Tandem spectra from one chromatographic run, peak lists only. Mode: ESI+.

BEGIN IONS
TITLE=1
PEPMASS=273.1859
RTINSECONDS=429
80.085 8
96.106 10
97.103 9
101.055 12
115.072 9
128.151 9
159.823 11
193.927 8
194.192 9
211.200 9
212.204 25
219.114 9
229.217 34
230.147 9
230.219 100
248.227 34
249.249 11
271.221 9
END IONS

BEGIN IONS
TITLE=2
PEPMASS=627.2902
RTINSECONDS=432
109.065 6
177.052 8
210.113 8
231.136 7
273.192 8
330.221 8
341.292 6
439.340 33
440.348 15
455.342 7
464.677 9
479.328 12
480.330 8
559.287 100
560.293 24
561.301 17
562.302 7
611.445 7
END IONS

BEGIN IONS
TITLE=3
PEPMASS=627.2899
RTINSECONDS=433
237.224 11
319.232 12
372.275 12
402.185 12
435.301 12
440.338 20
479.322 17
545.406 17
547.398 16
557.347 15
559.290 100
560.287 51
561.310 31
592.387 16
592.875 12
593.217 11
624.071 11
625.403 16
END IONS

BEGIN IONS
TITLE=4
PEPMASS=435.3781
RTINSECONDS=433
113.860 47
125.125 51
133.087 37
135.004 60
151.094 68
161.132 53
187.142 47
221.143 34
225.169 56
241.254 53
255.134 52
323.195 37
365.265 44
367.184 100
368.179 57
386.189 34
397.195 98
421.346 67
END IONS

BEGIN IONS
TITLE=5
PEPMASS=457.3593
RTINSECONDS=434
110.978 84
127.155 100
141.862 29
230.202 82
351.719 18
373.255 94
385.747 41
409.936 76
418.398 71
423.297 69
452.891 65
454.821 16
455.326 82
455.411 27
END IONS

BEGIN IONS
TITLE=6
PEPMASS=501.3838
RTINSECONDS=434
196.946 81
209.080 90
269.242 75
293.180 71
307.270 85
320.871 94
367.190 96
400.362 90
431.283 71
432.354 69
436.176 92
437.205 83
441.180 77
459.310 98
482.134 69
498.288 83
498.350 100
498.884 75
END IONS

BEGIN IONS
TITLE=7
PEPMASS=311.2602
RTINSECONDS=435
96.935 85
172.197 62
197.027 81
213.154 91
251.245 72
267.169 94
273.175 100
281.267 98
282.139 81
305.170 15
308.238 100
309.052 51
309.140 96
END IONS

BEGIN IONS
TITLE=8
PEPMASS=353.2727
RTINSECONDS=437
101.039 14
138.818 14
152.074 10
223.199 14
244.894 13
266.167 17
275.277 12
288.909 11
295.286 9
303.170 18
311.151 13
313.293 10
314.291 14
331.299 36
332.304 12
350.681 8
351.249 19
353.268 100
END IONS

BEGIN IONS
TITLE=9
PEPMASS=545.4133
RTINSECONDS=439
200.957 42
202.090 59
249.144 54
259.930 46
284.886 64
311.184 100
368.413 63
412.854 61
423.218 80
454.959 57
471.329 59
497.372 49
504.235 43
509.395 61
511.254 66
513.335 64
527.396 61
543.111 58
END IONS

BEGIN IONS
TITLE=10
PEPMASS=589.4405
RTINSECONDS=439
153.839 44
175.957 51
270.277 46
291.169 51
294.182 53
311.194 51
336.284 47
365.245 51
437.412 60
461.294 45
503.190 46
518.851 50
555.341 51
555.411 51
556.292 75
569.026 65
587.323 54
587.421 100
END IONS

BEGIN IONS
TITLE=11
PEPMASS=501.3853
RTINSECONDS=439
216.221 14
226.956 13
232.117 24
245.102 12
261.019 14
261.113 12
337.307 11
362.921 17
421.280 18
423.320 12
431.062 15
435.168 35
453.220 14
460.294 17
493.345 20
498.389 12
499.374 29
501.380 100
END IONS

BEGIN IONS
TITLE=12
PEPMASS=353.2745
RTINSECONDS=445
113.078 45
131.001 50
131.088 55
141.178 48
161.876 49
219.027 49
223.110 62
249.164 50
287.952 56
313.172 49
313.275 50
331.165 45
331.296 46
333.245 48
335.308 45
349.315 53
351.222 59
351.252 100
END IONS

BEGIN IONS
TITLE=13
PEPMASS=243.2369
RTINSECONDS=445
82.878 51
84.918 57
90.065 55
96.088 49
103.077 59
105.070 47
109.101 88
111.114 45
135.114 100
137.033 59
149.054 54
149.129 61
151.085 48
153.122 55
174.156 49
188.224 49
205.201 63
241.223 47
END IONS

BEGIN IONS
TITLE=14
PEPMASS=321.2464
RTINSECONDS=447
118.921 27
147.121 41
151.141 7
190.858 61
206.109 16
215.179 54
233.192 23
243.287 40
253.271 11
276.710 25
277.188 21
277.217 45
278.222 27
280.134 12
312.780 36
318.345 17
319.218 100
319.254 46
END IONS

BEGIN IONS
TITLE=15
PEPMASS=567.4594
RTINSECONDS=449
131.076 28
133.085 41
177.113 55
177.132 25
197.226 23
221.138 35
223.158 26
270.271 33
286.286 40
287.192 32
325.210 100
326.212 26
329.310 28
371.224 61
436.361 24
564.385 36
564.473 37
565.475 25
END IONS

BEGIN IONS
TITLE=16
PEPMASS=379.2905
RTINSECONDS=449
96.079 63
143.003 39
152.987 55
174.994 49
189.001 57
191.070 54
250.080 100
299.150 45
299.199 65
300.154 29
318.171 31
338.136 37
352.859 50
357.815 43
359.303 31
376.327 31
377.262 50
377.310 52
END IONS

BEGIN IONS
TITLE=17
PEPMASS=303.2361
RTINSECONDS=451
105.066 66
122.038 75
136.058 91
151.989 100
161.137 77
186.949 48
231.275 70
243.252 72
255.131 59
259.207 45
265.207 67
267.026 58
269.147 45
271.205 73
280.210 61
285.213 52
286.236 81
301.137 66
END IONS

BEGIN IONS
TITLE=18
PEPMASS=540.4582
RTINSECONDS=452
133.084 13
197.220 11
217.104 14
273.119 12
287.176 11
299.188 16
327.196 28
329.293 11
355.172 13
385.982 12
431.299 16
498.915 11
514.889 15
515.355 11
523.417 100
524.421 34
525.412 16
538.937 13
END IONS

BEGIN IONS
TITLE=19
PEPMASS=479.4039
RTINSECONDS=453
117.092 18
133.085 39
134.092 23
141.159 19
147.116 19
240.139 19
241.248 20
283.175 100
285.278 21
286.273 33
308.154 17
329.287 20
329.316 18
388.865 19
434.272 18
438.288 19
477.304 19
477.343 19
END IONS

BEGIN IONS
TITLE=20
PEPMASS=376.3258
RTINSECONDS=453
116.135 79
160.196 96
181.114 69
199.033 100
230.096 75
247.232 73
278.072 100
293.941 98
296.790 67
311.127 60
314.221 85
315.269 79
325.260 88
336.154 81
350.324 77
361.328 67
373.213 83
374.296 96
END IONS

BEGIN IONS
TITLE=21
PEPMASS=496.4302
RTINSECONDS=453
133.091 22
137.933 20
159.117 26
191.772 25
272.071 26
283.168 24
285.278 27
305.135 21
313.269 23
329.307 28
345.243 21
350.879 23
362.928 37
391.353 24
479.132 21
479.393 100
480.390 41
493.962 26
END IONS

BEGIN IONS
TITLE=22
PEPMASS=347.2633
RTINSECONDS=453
114.950 92
133.061 80
151.094 94
187.115 22
251.191 57
277.170 90
304.243 78
307.271 80
327.295 41
329.340 41
333.754 100
345.154 14
345.236 65
END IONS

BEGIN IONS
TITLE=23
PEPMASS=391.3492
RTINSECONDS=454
127.150 19
133.086 44
134.083 19
177.111 27
177.129 25
178.122 21
195.122 100
195.147 25
197.221 23
203.145 23
250.984 20
285.272 28
319.934 20
321.131 20
321.238 20
325.214 72
389.301 27
389.398 24
END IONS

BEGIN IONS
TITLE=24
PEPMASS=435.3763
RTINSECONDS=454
113.133 31
133.089 26
139.072 27
177.112 31
181.825 25
186.087 27
195.124 29
221.142 25
239.148 50
240.147 30
258.135 27
325.282 34
351.387 29
368.801 44
369.290 100
377.273 34
381.273 25
433.299 31
END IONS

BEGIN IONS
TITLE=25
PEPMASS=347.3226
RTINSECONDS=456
132.174 58
151.095 74
152.096 56
167.036 64
182.039 50
190.042 36
238.228 59
253.268 56
261.809 21
307.180 58
324.679 68
325.217 48
326.205 52
327.244 73
327.290 58
329.289 32
345.228 41
345.283 100
END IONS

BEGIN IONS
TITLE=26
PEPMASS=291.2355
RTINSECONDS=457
161.076 45
289.141 100
289.291 75
END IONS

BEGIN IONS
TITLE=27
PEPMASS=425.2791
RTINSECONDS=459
109.103 70
175.984 79
192.146 100
263.247 61
302.163 70
313.204 81
314.213 58
325.199 60
325.296 60
326.179 95
327.302 61
327.363 63
343.654 65
361.978 72
367.242 61
405.375 68
408.499 75
423.137 75
END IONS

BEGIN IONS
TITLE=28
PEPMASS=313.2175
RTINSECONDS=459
105.029 63
137.128 71
151.143 71
159.122 70
163.149 63
167.137 49
211.145 53
235.230 64
252.123 48
252.230 48
253.281 48
267.239 100
269.251 51
270.248 79
274.179 48
285.240 51
293.293 49
311.211 70
END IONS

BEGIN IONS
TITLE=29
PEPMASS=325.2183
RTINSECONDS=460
111.051 94
121.106 96
141.074 90
149.097 94
152.025 85
186.122 92
198.898 75
204.788 69
252.151 79
258.944 73
279.236 98
280.234 88
283.059 92
283.877 96
310.296 85
320.315 71
322.248 100
323.253 75
END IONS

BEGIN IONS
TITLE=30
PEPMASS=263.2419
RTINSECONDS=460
105.070 48
121.104 74
133.096 87
143.141 71
148.881 24
175.148 56
189.162 18
245.224 65
246.241 56
252.856 68
255.907 16
261.126 100
261.184 82
END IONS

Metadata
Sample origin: Homo sapiens
MS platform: maXis
Preparation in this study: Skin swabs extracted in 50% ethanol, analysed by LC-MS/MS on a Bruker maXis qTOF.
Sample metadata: time: day 4; material: facial skin swab
Dataset: 3D molecular analysis of skin surface Time Course -man-Face. MS/MS Data
Accession: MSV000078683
